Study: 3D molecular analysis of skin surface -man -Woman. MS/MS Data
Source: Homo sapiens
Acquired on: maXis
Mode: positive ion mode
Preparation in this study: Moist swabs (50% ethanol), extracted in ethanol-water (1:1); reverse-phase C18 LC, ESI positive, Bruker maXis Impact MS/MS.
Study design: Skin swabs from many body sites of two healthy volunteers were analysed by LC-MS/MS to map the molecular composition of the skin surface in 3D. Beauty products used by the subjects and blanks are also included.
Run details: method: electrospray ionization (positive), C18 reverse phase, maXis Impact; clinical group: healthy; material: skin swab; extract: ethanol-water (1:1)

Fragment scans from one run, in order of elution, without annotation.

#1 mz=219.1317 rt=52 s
{"mz": [115.0730, 136.9153, 154.9812, 155.0457, 159.1568, 162.9405, 164.1495, 169.0665, 191.9505, 203.1362, 210.0764, 217.1054, 217.1596, 219.1335],
 "abundance": [21, 27, 35, 34, 43, 37, 24, 38, 21, 24, 31, 39, 33, 100]}

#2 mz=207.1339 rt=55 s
{"mz": [109.1081, 118.0665, 118.9331, 132.0775, 142.0631, 144.0820, 146.0621, 167.1055, 175.1002, 187.1579, 188.0303, 188.0733, 189.0743, 207.1344],
 "abundance": [49, 37, 34, 31, 31, 33, 70, 32, 35, 31, 31, 100, 42, 37]}

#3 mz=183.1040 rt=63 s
{"mz": [125.0617, 125.9848, 142.9565, 143.9553, 143.9983, 154.9813, 155.9491, 156.1369, 161.1669, 163.9405, 165.1072, 166.9562, 167.1157, 181.0681],
 "abundance": [51, 56, 49, 44, 51, 59, 100, 50, 49, 54, 50, 54, 54, 55]}

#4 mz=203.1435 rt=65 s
{"mz": [97.0279, 115.0582, 132.1024, 146.0580, 147.0597, 149.0043, 159.0992, 167.1056, 184.0965, 185.0781, 185.1593, 186.1709, 188.0700, 201.1471],
 "abundance": [26, 23, 65, 38, 24, 24, 27, 24, 24, 20, 21, 30, 100, 21]}

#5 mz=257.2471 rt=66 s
{"mz": [109.1039, 121.1004, 124.0377, 142.9470, 175.1134, 187.8065, 187.9866, 255.1187, 255.1695, 255.2204, 257.2451],
 "abundance": [46, 33, 44, 29, 19, 31, 34, 30, 28, 36, 100]}

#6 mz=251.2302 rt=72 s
{"mz": [155.9691, 176.0338, 198.9119, 208.1510, 209.1113, 209.7997, 231.0518, 232.0694, 233.1257, 248.9039, 249.1206],
 "abundance": [66, 44, 85, 54, 64, 20, 75, 36, 29, 37, 100]}

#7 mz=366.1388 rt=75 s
{"mz": [215.1729, 231.0912, 231.1608, 253.0757, 265.1112, 298.0240, 313.1931, 366.1391],
 "abundance": [50, 31, 30, 28, 31, 24, 30, 100]}

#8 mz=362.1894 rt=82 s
{"mz": [117.1427, 117.1578, 157.0872, 163.0753, 185.0997, 205.1013, 209.0796, 218.9762, 249.0955, 254.9471, 281.1950, 343.1476, 360.2642, 362.1934],
 "abundance": [100, 49, 76, 51, 73, 84, 90, 75, 67, 12, 57, 80, 96, 78]}

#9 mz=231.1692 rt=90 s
{"mz": [116.0744, 118.0902, 138.0892, 156.1381, 167.1440, 183.1174, 188.0657, 189.0359, 209.0709, 213.1600, 229.0291, 229.0592, 229.1513, 231.1689],
 "abundance": [32, 20, 26, 31, 18, 25, 27, 19, 43, 28, 11, 52, 40, 100]}

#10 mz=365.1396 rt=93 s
{"mz": [227.8018, 232.8735, 245.0627, 251.0926, 278.7803, 282.9096, 290.0547, 292.9567, 302.8708, 321.8641, 329.8328, 354.1138, 363.2660, 363.3153],
 "abundance": [56, 12, 76, 74, 30, 20, 70, 100, 58, 32, 78, 42, 34, 70]}

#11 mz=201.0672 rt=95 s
{"mz": [107.0946, 126.9406, 136.0248, 138.0472, 139.0311, 141.9350, 141.9564, 142.1011, 159.9614, 159.9891, 171.9149, 199.0702, 199.1702, 201.0708],
 "abundance": [43, 21, 27, 20, 26, 32, 26, 31, 28, 33, 22, 32, 23, 100]}

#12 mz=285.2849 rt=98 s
{"mz": [77.0564, 84.9558, 181.0788, 183.1012, 185.1538, 224.0503, 237.1512, 247.1672, 267.1305, 267.2216, 269.2426, 269.2916, 280.0678, 283.1540],
 "abundance": [87, 54, 80, 67, 82, 64, 85, 82, 69, 75, 79, 64, 100, 82]}

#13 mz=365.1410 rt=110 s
{"mz": [149.0235, 207.0955, 227.0813, 267.0588, 273.8176, 275.9758, 307.2228, 307.7009, 309.2390, 345.2076, 359.1879, 363.2809, 363.3302],
 "abundance": [78, 78, 53, 51, 43, 84, 55, 98, 67, 92, 39, 61, 100]}

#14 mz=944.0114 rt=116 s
{"mz": [490.7249, 522.9379, 532.8612, 536.6768, 602.3734, 718.7966, 750.9627, 803.3784, 939.0581, 944.0206],
 "abundance": [35, 17, 26, 11, 17, 23, 24, 20, 7, 100]}

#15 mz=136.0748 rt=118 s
{"mz": [105.0303, 118.9437, 134.0724, 136.0733],
 "abundance": [20, 41, 30, 100]}

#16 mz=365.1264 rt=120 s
{"mz": [132.1025, 226.1135, 279.1757, 285.2240, 363.1480, 363.2163],
 "abundance": [98, 95, 100, 73, 61, 78]}

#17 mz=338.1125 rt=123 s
{"mz": [93.0523, 123.0709, 162.9862, 183.1026, 206.0943, 209.0719, 233.1469, 249.8404, 254.8453, 319.1383, 319.6967, 332.1611],
 "abundance": [39, 61, 70, 63, 100, 75, 51, 35, 97, 79, 81, 46]}

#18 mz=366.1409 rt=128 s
{"mz": [116.0294, 136.0549, 231.1515, 237.1512, 259.3161, 262.0090, 283.2712, 296.9011, 323.0149, 350.8627, 358.1062, 364.1883],
 "abundance": [96, 69, 73, 100, 96, 56, 69, 64, 69, 69, 44, 58]}

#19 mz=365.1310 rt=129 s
{"mz": [149.0333, 169.0122, 240.0966, 247.0608, 247.0827, 282.9565, 283.1473, 308.0923, 312.8477, 328.0604, 332.9887, 337.0141, 363.1445, 365.1327],
 "abundance": [16, 17, 15, 13, 16, 17, 13, 21, 17, 14, 22, 14, 19, 100]}

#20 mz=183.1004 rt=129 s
{"mz": [103.9542, 109.0665, 113.1129, 116.9273, 124.1197, 131.9768, 141.9635, 143.9983, 160.1502, 165.0904, 173.0964, 173.8802, 181.0790, 183.1003],
 "abundance": [22, 17, 10, 22, 33, 24, 23, 23, 12, 25, 10, 17, 24, 100]}

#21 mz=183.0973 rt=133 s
{"mz": [83.9461, 96.9984, 112.0697, 113.0981, 121.0982, 122.0727, 122.9936, 141.9590, 142.9612, 146.9389, 154.0436, 159.9677, 167.1106, 181.0741],
 "abundance": [78, 65, 82, 67, 92, 68, 82, 73, 80, 77, 100, 75, 87, 92]}

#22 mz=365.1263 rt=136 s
{"mz": [149.0235, 177.0466, 183.0770, 183.0985, 226.9494, 247.1296, 254.2197, 308.2285, 308.7948, 314.0281, 344.0438, 345.1375, 350.8105, 353.1368],
 "abundance": [79, 95, 83, 78, 67, 78, 68, 62, 100, 65, 83, 65, 78, 76]}

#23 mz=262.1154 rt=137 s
{"mz": [132.1048, 171.0521, 198.1037, 208.1481, 227.1564, 230.1449, 243.1223, 243.1967, 244.1164, 244.1381],
 "abundance": [84, 88, 75, 76, 71, 39, 63, 73, 67, 100]}

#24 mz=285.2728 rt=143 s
{"mz": [125.0972, 129.0888, 130.1062, 221.0307, 231.1181, 244.2376, 265.1400, 283.0970, 283.1539, 283.2645, 285.2769],
 "abundance": [23, 23, 25, 29, 26, 11, 17, 13, 25, 24, 100]}

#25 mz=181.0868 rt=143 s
{"mz": [95.0384, 119.0481, 124.0509, 137.0970, 139.8324, 141.9527, 179.0969, 179.1422],
 "abundance": [77, 75, 100, 92, 77, 50, 35, 38]}

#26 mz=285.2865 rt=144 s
{"mz": [113.0664, 167.0360, 199.0578, 212.1007, 225.1092, 229.0863, 235.1174, 242.8586, 251.2013, 259.9223, 265.2471, 267.0947, 269.2524, 283.1641],
 "abundance": [79, 100, 77, 77, 73, 83, 85, 65, 73, 62, 87, 71, 62, 71]}

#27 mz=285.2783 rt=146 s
{"mz": [113.0620, 115.0751, 139.1084, 149.1352, 212.9622, 223.2078, 231.8902, 241.0163, 245.0781, 247.2452, 265.2403, 283.1236, 283.1499, 285.2786],
 "abundance": [29, 30, 43, 29, 41, 36, 38, 30, 29, 30, 35, 38, 30, 100]}

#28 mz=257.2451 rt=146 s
{"mz": [120.0796, 218.9316, 222.9818, 231.1846, 237.1510, 237.2276, 239.1875, 242.8056, 255.2328, 257.2440],
 "abundance": [31, 33, 32, 24, 47, 31, 37, 15, 34, 100]}

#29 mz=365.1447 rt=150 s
{"mz": [137.0783, 233.0770, 250.9994, 293.1100, 321.2181, 343.1068, 349.3284, 362.9094, 363.1559],
 "abundance": [89, 75, 34, 52, 62, 100, 80, 62, 55]}

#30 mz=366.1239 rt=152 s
{"mz": [156.8725, 217.0686, 221.0780, 302.9538, 303.0958, 318.9711, 345.9476, 351.1087],
 "abundance": [19, 88, 59, 78, 72, 78, 97, 100]}

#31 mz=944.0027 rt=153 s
{"mz": [303.2932, 499.2530, 518.9443, 612.4926, 667.0466, 737.0965, 741.4637, 756.7765, 773.6791, 851.7137, 855.0162, 865.7758, 937.3685, 943.9989],
 "abundance": [4, 27, 17, 39, 24, 12, 29, 18, 14, 23, 24, 15, 19, 100]}

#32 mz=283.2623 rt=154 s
{"mz": [84.0099, 84.8787, 105.0385, 151.1472, 159.1416, 193.9686, 223.1275, 224.9119, 241.2048, 255.0770, 265.2501, 266.2527, 278.9994, 281.2446],
 "abundance": [75, 85, 87, 67, 31, 65, 100, 81, 69, 62, 92, 62, 56, 48]}

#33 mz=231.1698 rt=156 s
{"mz": [103.0531, 103.8791, 116.0707, 121.9781, 132.1003, 140.0467, 158.9610, 160.9951, 190.9591, 199.1112, 200.0644, 211.7587, 229.0975, 231.1691],
 "abundance": [35, 40, 65, 34, 44, 42, 42, 32, 36, 32, 38, 42, 44, 100]}

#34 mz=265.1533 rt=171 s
{"mz": [104.0535, 116.0700, 120.0778, 133.1063, 144.0077, 168.1024, 179.1341, 206.1169, 237.0958, 241.1430, 248.1162, 251.0749, 263.1341, 265.1522],
 "abundance": [24, 26, 65, 33, 33, 24, 27, 22, 33, 27, 24, 31, 25, 100]}

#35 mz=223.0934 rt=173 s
{"mz": [113.1214, 137.0574, 141.9682, 143.9553, 149.0187, 161.0987, 177.1181, 203.0767, 205.0014, 207.0612, 217.9875, 220.9982, 221.1639, 223.0939],
 "abundance": [22, 18, 23, 20, 19, 17, 21, 23, 25, 17, 19, 20, 24, 100]}

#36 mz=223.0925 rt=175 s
{"mz": [96.0813, 119.0872, 127.1133, 148.1332, 149.1256, 177.0042, 179.1077, 204.7820, 221.0762, 223.0934],
 "abundance": [5, 12, 21, 6, 16, 12, 20, 21, 6, 100]}

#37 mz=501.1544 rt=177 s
{"mz": [112.0381, 163.0421, 185.0482, 213.1048, 213.9570, 215.0559, 283.1507, 285.1873, 299.1552, 347.1149, 440.9670, 446.9893, 490.8132, 501.1526],
 "abundance": [33, 25, 26, 38, 35, 28, 34, 40, 40, 27, 37, 32, 50, 100]}

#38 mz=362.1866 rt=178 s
{"mz": [137.0574, 163.0822, 164.0811, 215.1435, 243.0975, 257.0679, 273.9496, 274.0714, 324.2359, 343.1118, 343.2949, 351.1350, 360.1975, 360.3093],
 "abundance": [56, 100, 51, 55, 53, 55, 55, 45, 67, 54, 58, 49, 52, 57]}

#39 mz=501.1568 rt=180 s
{"mz": [120.0884, 139.8913, 199.1111, 208.9097, 232.9646, 267.1662, 303.1236, 400.8988, 413.2993, 494.9932, 498.9777, 499.1822, 499.5003, 501.1517],
 "abundance": [21, 18, 19, 18, 23, 18, 20, 20, 25, 25, 21, 21, 24, 100]}

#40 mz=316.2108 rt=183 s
{"mz": [102.0919, 179.0412, 182.0532, 185.0889, 194.0589, 197.0825, 209.0802, 220.0052, 225.1212, 227.0881, 251.1005, 255.1601, 263.0927, 316.2077],
 "abundance": [17, 10, 14, 12, 11, 23, 14, 10, 10, 14, 11, 10, 15, 100]}

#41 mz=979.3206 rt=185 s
{"mz": [168.0665, 273.1035, 297.0521, 317.0794, 318.1400, 393.6985, 397.2330, 496.2030, 501.1564, 501.3414, 503.1613, 531.6995, 627.0656, 668.1581],
 "abundance": [17, 17, 19, 15, 17, 18, 17, 20, 100, 16, 24, 16, 16, 18]}

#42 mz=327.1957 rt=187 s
{"mz": [116.0681, 133.1111, 167.0438, 177.1156, 213.1572, 230.1602, 259.0440, 264.0913, 267.2575, 285.2780, 289.1133, 320.1598, 325.1645, 325.1915],
 "abundance": [30, 33, 31, 40, 31, 36, 38, 41, 31, 100, 33, 31, 65, 32]}

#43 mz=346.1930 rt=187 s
{"mz": [158.0815, 161.0633, 175.1055, 185.0787, 187.1083, 211.0741, 215.1095, 225.0674, 229.0773, 229.1647, 246.0233, 253.0806, 260.1502, 334.0465],
 "abundance": [39, 39, 38, 100, 83, 50, 56, 39, 42, 39, 41, 43, 38, 39]}

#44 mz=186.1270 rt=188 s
{"mz": [98.9626, 123.0046, 123.0830, 127.0953, 128.0981, 128.9465, 145.1049, 151.0704, 161.0684, 163.1097, 164.1202, 167.1440, 169.0859, 184.0991],
 "abundance": [44, 52, 40, 48, 54, 34, 100, 36, 38, 38, 42, 47, 56, 43]}

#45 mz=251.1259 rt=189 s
{"mz": [111.8926, 127.9673, 149.0976, 176.0309, 180.8805, 193.0881, 193.9653, 203.2041, 217.9373, 225.0432, 227.0872, 230.9447, 234.0928, 251.1258],
 "abundance": [5, 5, 6, 5, 6, 7, 5, 5, 5, 7, 7, 6, 7, 100]}

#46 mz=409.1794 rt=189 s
{"mz": [136.0780, 139.9783, 165.0584, 223.1215, 262.1570, 276.1509, 305.1365, 305.1783, 307.1285, 392.1870, 396.3603, 406.9867, 407.1875, 409.1813],
 "abundance": [37, 29, 31, 30, 29, 39, 29, 39, 34, 48, 44, 34, 31, 100]}

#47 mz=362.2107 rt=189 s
{"mz": [116.0700, 151.9999, 163.0786, 213.1565, 229.1222, 268.0418, 294.1704, 298.0612, 298.0852, 319.0846, 343.0659, 343.1507, 345.1926, 360.2185],
 "abundance": [85, 96, 100, 85, 79, 96, 81, 85, 79, 96, 79, 85, 81, 94]}

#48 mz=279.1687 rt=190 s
{"mz": [115.0538, 120.0788, 123.0796, 126.0562, 166.0853, 179.1022, 186.1163, 204.1245, 215.0966, 219.0907, 223.0146, 233.1650, 240.1057, 259.0500],
 "abundance": [48, 100, 44, 50, 47, 48, 42, 44, 50, 57, 49, 38, 57, 38]}

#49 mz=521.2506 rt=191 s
{"mz": [213.0901, 265.1205, 267.1628, 279.1191, 280.1676, 433.1649, 470.2424, 485.5620, 488.0475, 488.9581, 489.1342, 512.2468, 516.0603, 519.2800],
 "abundance": [72, 75, 77, 78, 78, 100, 75, 78, 78, 72, 88, 88, 88, 94]}

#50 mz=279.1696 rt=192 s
{"mz": [103.0520, 120.0810, 134.1003, 135.0562, 157.0821, 167.0926, 202.0824, 231.0850, 233.1743, 258.1157, 260.1952, 261.0499, 271.9601, 277.1177],
 "abundance": [35, 100, 35, 34, 38, 36, 32, 28, 43, 32, 29, 32, 38, 27]}

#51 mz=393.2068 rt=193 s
{"mz": [118.0426, 149.0162, 213.1453, 227.1533, 228.1382, 242.0836, 251.0939, 253.8136, 281.1379, 329.6736, 372.2236, 375.1669, 390.9859, 393.2065],
 "abundance": [21, 23, 20, 19, 17, 22, 18, 25, 17, 21, 18, 21, 26, 100]}

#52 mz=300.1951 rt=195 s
{"mz": [137.0549, 143.1157, 159.0361, 159.0637, 159.8101, 202.9147, 203.0685, 223.1363, 224.9954, 258.0788, 281.1610, 285.1277, 286.1826, 298.1263],
 "abundance": [92, 75, 72, 70, 74, 92, 85, 74, 72, 88, 69, 100, 80, 72]}

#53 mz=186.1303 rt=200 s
{"mz": [98.9704, 111.0122, 116.9293, 117.0693, 121.0981, 123.0133, 125.0927, 127.0952, 128.0979, 145.1157, 155.0852, 163.1174, 167.1361, 186.1271],
 "abundance": [35, 31, 34, 32, 32, 36, 33, 38, 37, 39, 40, 100, 36, 33]}

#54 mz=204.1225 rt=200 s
{"mz": [85.0989, 91.0529, 106.9319, 119.0720, 132.0980, 141.0580, 158.1164, 159.1242, 165.0866, 170.0591, 185.1158, 186.1168, 187.1197, 204.1216],
 "abundance": [21, 25, 20, 27, 31, 25, 100, 25, 20, 18, 16, 26, 24, 45]}

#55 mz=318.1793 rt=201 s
{"mz": [106.0179, 116.0723, 118.0621, 128.0575, 141.0992, 151.0690, 159.0915, 204.1189, 205.0995, 206.0885, 245.1311, 249.1424, 271.1171, 273.1561],
 "abundance": [33, 34, 49, 31, 32, 32, 33, 37, 100, 35, 29, 29, 29, 29]}

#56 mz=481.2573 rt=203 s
{"mz": [95.0637, 137.0621, 221.2706, 263.1121, 267.0786, 281.1216, 303.0823, 337.0984, 439.5223, 440.2487, 448.7249, 452.1549, 457.9035, 481.2605],
 "abundance": [32, 37, 30, 29, 31, 33, 31, 31, 41, 30, 37, 34, 34, 100]}

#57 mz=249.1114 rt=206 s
{"mz": [107.0514, 115.0667, 115.9566, 142.9780, 150.0995, 156.0538, 175.0792, 193.1077, 195.1432, 207.2045, 207.8439, 212.0689, 231.1425, 249.1127],
 "abundance": [12, 14, 9, 9, 9, 10, 10, 12, 10, 12, 10, 10, 14, 100]}

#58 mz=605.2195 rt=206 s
{"mz": [265.0268, 323.1433, 365.1349, 416.1409, 428.7485, 441.1386, 446.0641, 520.7784, 528.2083, 567.6634, 588.3389, 602.2125, 603.2117, 605.2208],
 "abundance": [22, 22, 32, 22, 27, 23, 33, 22, 24, 22, 25, 22, 60, 100]}

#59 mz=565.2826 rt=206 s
{"mz": [219.0999, 309.2009, 360.0413, 365.1273, 479.2807, 512.5898, 549.2825, 551.7856, 554.2429, 559.3056, 563.1409, 563.1691, 563.3185, 565.2814],
 "abundance": [16, 16, 18, 18, 16, 16, 17, 15, 20, 16, 27, 23, 18, 100]}

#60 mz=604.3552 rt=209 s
{"mz": [263.0571, 307.1535, 377.1358, 431.1501, 478.2874, 483.6739, 498.2533, 516.0516, 564.8120, 587.3350, 587.6195, 588.3240, 588.5897, 601.7775],
 "abundance": [31, 30, 33, 33, 29, 32, 29, 32, 31, 100, 29, 28, 32, 32]}
